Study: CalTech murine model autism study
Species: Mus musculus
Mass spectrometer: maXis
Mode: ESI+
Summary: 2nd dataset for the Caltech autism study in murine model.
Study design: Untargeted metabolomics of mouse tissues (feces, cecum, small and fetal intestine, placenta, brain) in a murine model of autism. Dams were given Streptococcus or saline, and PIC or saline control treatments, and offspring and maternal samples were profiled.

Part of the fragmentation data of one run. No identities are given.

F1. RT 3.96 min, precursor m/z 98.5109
+++ > 30 %:
77.999	87.004
++ 10–30 %:
96.007

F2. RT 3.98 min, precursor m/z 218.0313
+++ > 30 %:
98.974	133.922	173.069	174.980	175.951	177.005	195.016	200.090
++ 10–30 %:
117.071	137.985	142.078	158.011	172.983	218.030

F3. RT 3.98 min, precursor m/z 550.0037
+++ > 30 %:
526.502	526.988	531.512
++ 10–30 %:
115.961	119.051	120.077	144.062	151.980	450.549	489.005	525.995	529.388	532.009	546.794

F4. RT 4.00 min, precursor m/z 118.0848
+++ > 30 %:
118.083
++ 10–30 %:
98.973
+ ≤ 10 %:
106.017

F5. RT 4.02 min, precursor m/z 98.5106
+++ > 30 %:
82.997	86.004	87.004

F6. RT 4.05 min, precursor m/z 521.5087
+++ > 30 %:
498.491	507.496
++ 10–30 %:
102.052	129.100	184.106	359.145	474.761	499.485	500.265	518.237	519.028	519.247	519.291	519.573

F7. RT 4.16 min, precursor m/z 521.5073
+++ > 30 %:
498.492	507.494
++ 10–30 %:
84.043	129.101	246.146	461.886	489.503	510.493
+ ≤ 10 %:
141.106	440.854	466.393	467.273	474.256	512.029

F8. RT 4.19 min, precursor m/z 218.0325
+++ > 30 %:
98.974	116.982	134.933	145.010	154.928	155.068	159.084	166.104	177.005	195.016	198.019	200.089	206.074	212.958

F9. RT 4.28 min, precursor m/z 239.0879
+++ > 30 %:
239.087
++ 10–30 %:
98.975	140.000	177.004	192.983
+ ≤ 10 %:
116.066	116.979	117.069	118.917	132.957	148.100	150.060	155.080	218.028

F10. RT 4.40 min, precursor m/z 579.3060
+++ > 30 %:
472.276	579.303
++ 10–30 %:
129.100	188.110	215.103	226.153	272.123	325.223	387.154	473.280	486.209	487.219	493.270	570.783

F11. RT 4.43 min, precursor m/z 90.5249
+++ > 30 %:
77.999	79.015	87.005	88.021
++ 10–30 %:
78.925	86.977
+ ≤ 10 %:
75.011	80.006	82.990	86.944

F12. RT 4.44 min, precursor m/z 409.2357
+++ > 30 %:
409.236
++ 10–30 %:
110.069	120.079	129.099	217.132	319.706	376.007
+ ≤ 10 %:
167.067	182.109	233.159	312.963	352.190	361.129	376.991

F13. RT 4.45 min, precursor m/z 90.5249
+++ > 30 %:
87.004
++ 10–30 %:
79.016	88.025
+ ≤ 10 %:
77.999	82.998

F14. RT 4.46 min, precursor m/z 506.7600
+++ > 30 %:
129.101	506.762
++ 10–30 %:
104.052	244.128	422.170
+ ≤ 10 %:
86.093	185.084	213.086	222.110	245.122	342.151	369.215	424.939	494.012

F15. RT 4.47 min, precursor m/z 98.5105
+++ > 30 %:
87.005	96.007
++ 10–30 %:
77.996	97.010

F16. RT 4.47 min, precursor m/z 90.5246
+++ > 30 %:
87.004
++ 10–30 %:
77.998	79.016	82.996	88.003	88.025

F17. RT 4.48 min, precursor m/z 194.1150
+++ > 30 %:
194.115
++ 10–30 %:
84.088	113.960	133.077	135.045	136.046	140.945	153.028	153.979	177.000	182.051	186.130
+ ≤ 10 %:
168.003	177.109

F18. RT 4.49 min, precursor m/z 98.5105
+++ > 30 %:
77.999	87.002	96.013

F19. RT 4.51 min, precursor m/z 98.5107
+++ > 30 %:
77.020	77.998	86.004	87.005	97.010
++ 10–30 %:
90.944

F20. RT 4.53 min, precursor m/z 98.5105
+++ > 30 %:
87.003	95.011
++ 10–30 %:
88.021	96.006
+ ≤ 10 %:
86.002

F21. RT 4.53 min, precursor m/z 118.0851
+++ > 30 %:
117.069	118.086
++ 10–30 %:
117.026

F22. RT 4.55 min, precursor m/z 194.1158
+++ > 30 %:
135.042	194.114
++ 10–30 %:
129.068	136.044	140.956	153.978	155.973	177.098
+ ≤ 10 %:
131.083	152.971	181.077

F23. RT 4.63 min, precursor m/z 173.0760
+++ > 30 %:
173.075
++ 10–30 %:
105.019	149.942	149.960	150.970	152.052	155.989	161.038	161.066	167.972
+ ≤ 10 %:
117.070	132.042	139.111	150.012

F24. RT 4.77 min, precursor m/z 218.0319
+++ > 30 %:
98.973	129.976	135.976	136.090	144.088	146.017	147.114	158.007	162.061	172.980	177.005	186.924	195.007	200.110

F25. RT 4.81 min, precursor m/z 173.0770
+++ > 30 %:
173.077
++ 10–30 %:
120.055	121.007	127.039	148.964	150.003	169.994	170.070
+ ≤ 10 %:
131.924	141.022	149.937	149.960	157.081	167.009

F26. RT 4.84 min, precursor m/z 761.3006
+++ > 30 %:
761.309
++ 10–30 %:
205.107	211.117	241.131	285.121	286.117	299.084	299.130	379.162	477.765	569.242	585.264	744.286	758.377

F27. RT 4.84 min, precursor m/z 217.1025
+++ > 30 %:
217.103
++ 10–30 %:
132.960	133.933	150.970	173.980	174.981	183.962	192.977	215.040
+ ≤ 10 %:
98.971	139.997	149.008	155.973	191.993

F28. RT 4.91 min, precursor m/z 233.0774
+++ > 30 %:
233.079
++ 10–30 %:
217.112
+ ≤ 10 %:
86.006	104.050	124.108	127.109	156.921	159.166	192.936	200.102	211.010

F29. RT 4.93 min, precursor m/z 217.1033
+++ > 30 %:
217.102
++ 10–30 %:
135.170	195.015
+ ≤ 10 %:
132.875	139.993	140.998	161.021	173.983	175.117	183.098	193.977	194.114	200.019	213.026

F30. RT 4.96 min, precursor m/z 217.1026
+++ > 30 %:
217.103
++ 10–30 %:
174.986
+ ≤ 10 %:
84.046	129.052	131.976	133.928	134.960	138.987	155.086	173.112	175.997	176.973	176.995	199.022

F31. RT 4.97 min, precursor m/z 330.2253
+++ > 30 %:
330.229
++ 10–30 %:
109.103	181.098	211.062	217.008	227.119	263.111	272.158	285.112	289.195	309.092	328.071
+ ≤ 10 %:
208.918	304.146

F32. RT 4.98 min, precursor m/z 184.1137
+++ > 30 %:
97.967	141.953	161.096	184.113
++ 10–30 %:
86.099	97.064	98.973	102.968	121.009	125.965	143.085	159.969	160.984	181.986

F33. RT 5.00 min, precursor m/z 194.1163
+++ > 30 %:
194.118
++ 10–30 %:
112.077	176.025
+ ≤ 10 %:
82.943	132.955	133.091	135.113	136.051	145.099	147.973	152.949	153.978	164.046

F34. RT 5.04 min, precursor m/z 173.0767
+++ > 30 %:
173.074
++ 10–30 %:
100.943	128.987	131.928	131.999	148.999	149.935	150.013	155.973	162.050	167.994
+ ≤ 10 %:
130.080	146.994	167.016

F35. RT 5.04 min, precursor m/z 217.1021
+++ > 30 %:
217.104
++ 10–30 %:
92.052	98.977	115.049	133.963	163.005	170.060	192.983	195.008	200.092
+ ≤ 10 %:
139.993	158.014	174.957	187.068

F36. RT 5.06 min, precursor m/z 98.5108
+++ > 30 %:
77.998	78.996	81.960	86.990	87.004	96.008
++ 10–30 %:
90.946

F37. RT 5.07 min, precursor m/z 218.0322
+++ > 30 %:
98.973	131.997	132.958	153.973	158.009	158.872	159.009	177.009	195.017	196.018
++ 10–30 %:
98.958	141.997	150.947	156.980

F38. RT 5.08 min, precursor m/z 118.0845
+++ > 30 %:
118.086
++ 10–30 %:
116.040

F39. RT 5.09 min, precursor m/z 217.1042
+++ > 30 %:
217.102
++ 10–30 %:
113.984	132.959	152.936	167.024	193.004	195.007	215.027
+ ≤ 10 %:
116.989	152.896	155.974	174.989	181.966	192.960

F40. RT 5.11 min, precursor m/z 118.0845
+++ > 30 %:
118.084
+ ≤ 10 %:
98.973

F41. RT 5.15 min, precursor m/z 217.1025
+++ > 30 %:
217.102
++ 10–30 %:
158.014	159.005	176.978	190.021
+ ≤ 10 %:
98.973	174.995	176.021	177.002	192.984	193.020	193.966	198.006	214.902

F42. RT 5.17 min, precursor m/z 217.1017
+++ > 30 %:
217.102
++ 10–30 %:
116.988	126.053	132.963	151.971	156.962	176.968	203.031
+ ≤ 10 %:
129.973	139.998	150.977	158.018	170.964	175.085

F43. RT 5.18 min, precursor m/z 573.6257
+++ > 30 %:
221.128	249.122	394.189	490.584	531.507
++ 10–30 %:
120.081	176.104	199.106	226.153	250.125	432.675	491.261	550.648	573.623

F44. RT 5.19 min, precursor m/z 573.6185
+++ > 30 %:
121.080	129.099	221.126	222.124	226.159	249.121	373.220	373.695	490.584	490.916	531.509	534.796	573.625
++ 10–30 %:
466.950

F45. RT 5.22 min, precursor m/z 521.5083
+++ > 30 %:
498.491	498.991	507.507
++ 10–30 %:
163.035	199.106	229.918	290.851	321.231	373.189	395.486	453.060	491.004	499.495	508.006

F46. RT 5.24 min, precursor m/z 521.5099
+++ > 30 %:
498.492
++ 10–30 %:
86.093	287.063	296.009	354.179	449.835	449.887	451.496	459.884	464.001	489.496	491.189	498.984	507.488

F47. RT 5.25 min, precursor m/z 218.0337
+++ > 30 %:
127.095	133.966	149.990	157.999	158.971	167.068	176.986	177.954	194.024	194.971	194.996	196.084	200.205	201.113

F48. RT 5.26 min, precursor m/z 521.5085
+++ > 30 %:
498.492
++ 10–30 %:
152.029	213.144	229.922	420.974	421.103	430.784	432.993	442.486	469.245	490.362	498.989	509.999	519.292

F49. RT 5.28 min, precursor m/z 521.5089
+++ > 30 %:
498.491
++ 10–30 %:
251.029	430.023	507.504
+ ≤ 10 %:
191.115	247.126	377.105	407.002	445.490	451.997	470.502	498.982	509.989	515.275

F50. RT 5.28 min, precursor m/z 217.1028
+++ > 30 %:
217.105
++ 10–30 %:
133.930	150.866	150.980	158.999	173.982	176.958	191.992	193.997
+ ≤ 10 %:
135.928	142.952	158.012	191.967	192.998

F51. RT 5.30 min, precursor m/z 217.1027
+++ > 30 %:
217.100
++ 10–30 %:
116.980	142.004	177.006	195.046	204.013
+ ≤ 10 %:
95.081	158.010	159.054	174.965	182.842	190.999	191.991	192.975

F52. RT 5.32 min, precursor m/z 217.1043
+++ > 30 %:
217.103
++ 10–30 %:
158.011	174.033	174.957	177.009	212.993
+ ≤ 10 %:
129.938	130.059	130.083	146.993	148.967	189.119	192.942	199.136

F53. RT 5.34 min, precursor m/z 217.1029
+++ > 30 %:
217.103
++ 10–30 %:
95.016	205.038
+ ≤ 10 %:
97.996	117.072	155.007	156.975	157.048	158.996	162.086	174.962	175.019	177.016	208.084

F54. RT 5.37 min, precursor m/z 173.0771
+++ > 30 %:
173.076
++ 10–30 %:
100.989	117.039	117.963	130.058	131.928	132.960	150.968	155.975	161.035	161.083	166.991
+ ≤ 10 %:
130.990	154.964

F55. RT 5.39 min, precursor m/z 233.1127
+++ > 30 %:
233.111
++ 10–30 %:
193.953	195.013	196.010
+ ≤ 10 %:
157.996	173.000	173.059	182.993	191.023	191.055	192.945	209.033	211.080

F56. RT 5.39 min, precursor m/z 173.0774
+++ > 30 %:
131.930	173.078
++ 10–30 %:
86.079	114.956	116.991	127.977	130.003	130.982	132.953	144.030	150.001	157.008	166.999	167.930

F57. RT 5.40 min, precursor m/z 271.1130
+++ > 30 %:
271.115
++ 10–30 %:
128.033	212.023	253.119	255.127	255.158
+ ≤ 10 %:
95.085	167.067	189.008	198.117	208.968	247.024	247.084	255.098

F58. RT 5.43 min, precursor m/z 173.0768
+++ > 30 %:
173.077
++ 10–30 %:
131.930	149.940
+ ≤ 10 %:
75.028	129.066	131.083	132.000	132.882	132.958	133.918	145.097	147.979	154.965	155.968

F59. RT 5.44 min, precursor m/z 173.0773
+++ > 30 %:
173.076
++ 10–30 %:
84.955	87.996	90.945	115.053	115.959	128.062	130.965	131.930	132.003	145.098	149.939
+ ≤ 10 %:
100.992	131.901

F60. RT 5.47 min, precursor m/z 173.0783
+++ > 30 %:
173.076
++ 10–30 %:
100.992	126.126	130.988	131.929	132.004	132.957	150.012	153.034	168.075
+ ≤ 10 %:
113.033	128.986	155.095	155.974

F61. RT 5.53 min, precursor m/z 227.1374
+++ > 30 %:
157.060	227.137
++ 10–30 %:
98.973	140.000	158.011	176.020
+ ≤ 10 %:
139.161	143.993	144.981	145.171	158.063	185.100	203.040	204.011

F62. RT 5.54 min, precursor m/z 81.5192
+++ > 30 %:
76.514	79.018

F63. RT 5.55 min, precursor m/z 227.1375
+++ > 30 %:
157.058	158.011	227.135
++ 10–30 %:
98.973	125.984	176.020	183.030
+ ≤ 10 %:
139.996	144.994	162.988	163.998	168.045	196.940	218.930

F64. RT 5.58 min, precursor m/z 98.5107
+++ > 30 %:
87.002
++ 10–30 %:
78.001	79.020

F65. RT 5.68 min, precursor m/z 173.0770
+++ > 30 %:
173.078
++ 10–30 %:
132.015	132.958	139.021	142.978	147.958	149.943	150.016	155.971	160.033	161.052
+ ≤ 10 %:
150.939	154.966	165.120

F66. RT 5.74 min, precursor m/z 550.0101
+++ > 30 %:
526.997
++ 10–30 %:
98.973	115.956	341.893	526.504	527.512	528.501	529.499	531.515	531.995	538.500	539.011	539.783
+ ≤ 10 %:
317.212

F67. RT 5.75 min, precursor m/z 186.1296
+++ > 30 %:
98.972	145.105	163.114	181.124	186.129
++ 10–30 %:
84.958	103.024	116.986	141.993	142.981	146.019	163.015	164.027	164.058

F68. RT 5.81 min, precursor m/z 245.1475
+++ > 30 %:
245.146
++ 10–30 %:
111.117	112.124	124.087	139.111	156.136	157.124	159.018	162.034	185.118	199.146	209.069	220.155	221.983

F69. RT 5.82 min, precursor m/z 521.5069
+++ > 30 %:
299.141	498.493	498.991	507.499
++ 10–30 %:
115.960	131.004	294.955	317.017	355.932	373.671	427.178	464.403	479.214	496.823

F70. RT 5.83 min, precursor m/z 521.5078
+++ > 30 %:
498.495	507.497
++ 10–30 %:
192.078	192.955	299.137	404.227	415.867	454.517	459.023	498.714	498.979	499.492	508.003	510.001

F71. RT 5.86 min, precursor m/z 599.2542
+++ > 30 %:
599.254
++ 10–30 %:
237.089	297.115	313.118	364.962	399.174	433.006	550.954	581.246	582.245	596.679
+ ≤ 10 %:
346.065	428.106	504.837

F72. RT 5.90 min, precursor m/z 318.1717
+++ > 30 %:
318.173
++ 10–30 %:
137.042	138.049	141.089	187.042	215.122	259.079	259.117	277.142	299.140	305.027
+ ≤ 10 %:
127.038	137.030	168.959

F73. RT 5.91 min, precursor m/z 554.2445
+++ > 30 %:
554.244
++ 10–30 %:
500.208
+ ≤ 10 %:
148.002	414.267	482.212	484.251	501.252	518.228	519.229	528.496	531.502	532.007	536.246	537.240

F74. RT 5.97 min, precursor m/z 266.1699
+++ > 30 %:
266.174
++ 10–30 %:
95.083	138.019	143.082	162.993	191.007	202.097	205.102	220.112	224.048	225.006	233.975	254.137
+ ≤ 10 %:
258.922

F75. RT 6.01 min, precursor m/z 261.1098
+++ > 30 %:
98.973	115.012	136.921	140.003	153.040	158.012	158.995	163.019	164.044	195.018	214.216	219.027	220.041	236.967

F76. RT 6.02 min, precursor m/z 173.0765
+++ > 30 %:
173.078
++ 10–30 %:
131.928	133.927	150.012	150.967	161.064	165.047
+ ≤ 10 %:
111.011	127.958	132.890	146.982	149.938	163.010	167.950

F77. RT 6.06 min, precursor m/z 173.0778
+++ > 30 %:
173.078
++ 10–30 %:
131.929	132.003	132.957	132.983	149.937	150.013	151.058	158.060	163.071	167.014	171.050
+ ≤ 10 %:
133.925	142.953

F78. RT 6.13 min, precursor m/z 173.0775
+++ > 30 %:
173.076
++ 10–30 %:
108.910	131.927	140.038	149.959	167.968
+ ≤ 10 %:
115.044	132.004	152.034	155.974	161.093	163.049	166.970	167.949

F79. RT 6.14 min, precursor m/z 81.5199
+++ > 30 %:
79.017
+ ≤ 10 %:
76.516

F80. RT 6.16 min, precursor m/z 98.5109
+++ > 30 %:
77.993	88.007	92.947	96.008

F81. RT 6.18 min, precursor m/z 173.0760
+++ > 30 %:
155.968	173.077
++ 10–30 %:
113.060	131.928	132.955	140.951	154.973	168.988
+ ≤ 10 %:
130.063	132.005	140.123	149.935	150.965	154.068

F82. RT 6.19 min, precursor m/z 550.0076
+++ > 30 %:
526.498	526.990	531.509
++ 10–30 %:
113.962	115.959	201.040	216.096	227.978	276.964	317.984	409.899	526.887	527.995	530.152

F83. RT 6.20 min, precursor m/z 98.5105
+++ > 30 %:
74.936	87.003	96.010

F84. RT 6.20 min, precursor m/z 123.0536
+++ > 30 %:
123.053
++ 10–30 %:
99.947
+ ≤ 10 %:
78.033	79.017	79.984	80.048	88.020	96.045	97.033	113.962

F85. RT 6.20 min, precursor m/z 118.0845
+++ > 30 %:
118.084
++ 10–30 %:
98.974

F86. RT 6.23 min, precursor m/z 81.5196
+++ > 30 %:
79.018
++ 10–30 %:
76.516	77.516	78.966	79.059
+ ≤ 10 %:
79.364

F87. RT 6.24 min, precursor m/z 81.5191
+++ > 30 %:
79.017
++ 10–30 %:
76.513	79.170

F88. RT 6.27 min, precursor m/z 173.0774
+++ > 30 %:
131.930	173.076
++ 10–30 %:
97.101	130.962	131.998	133.927	149.935	150.011
+ ≤ 10 %:
128.984	130.982	149.001	149.964	155.968

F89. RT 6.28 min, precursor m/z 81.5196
+++ > 30 %:
79.016
++ 10–30 %:
76.513	79.187
+ ≤ 10 %:
79.330

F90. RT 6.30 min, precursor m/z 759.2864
+++ > 30 %:
297.123	299.135	759.289
++ 10–30 %:
253.132	300.137	473.148	475.170	583.259	741.274
+ ≤ 10 %:
225.100	450.208	476.171	477.794	584.253

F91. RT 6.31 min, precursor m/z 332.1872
+++ > 30 %:
332.187
++ 10–30 %:
154.122	212.110	213.095	228.195
+ ≤ 10 %:
87.026	88.956	132.007	174.914	197.081	230.118	271.145	292.034	315.169
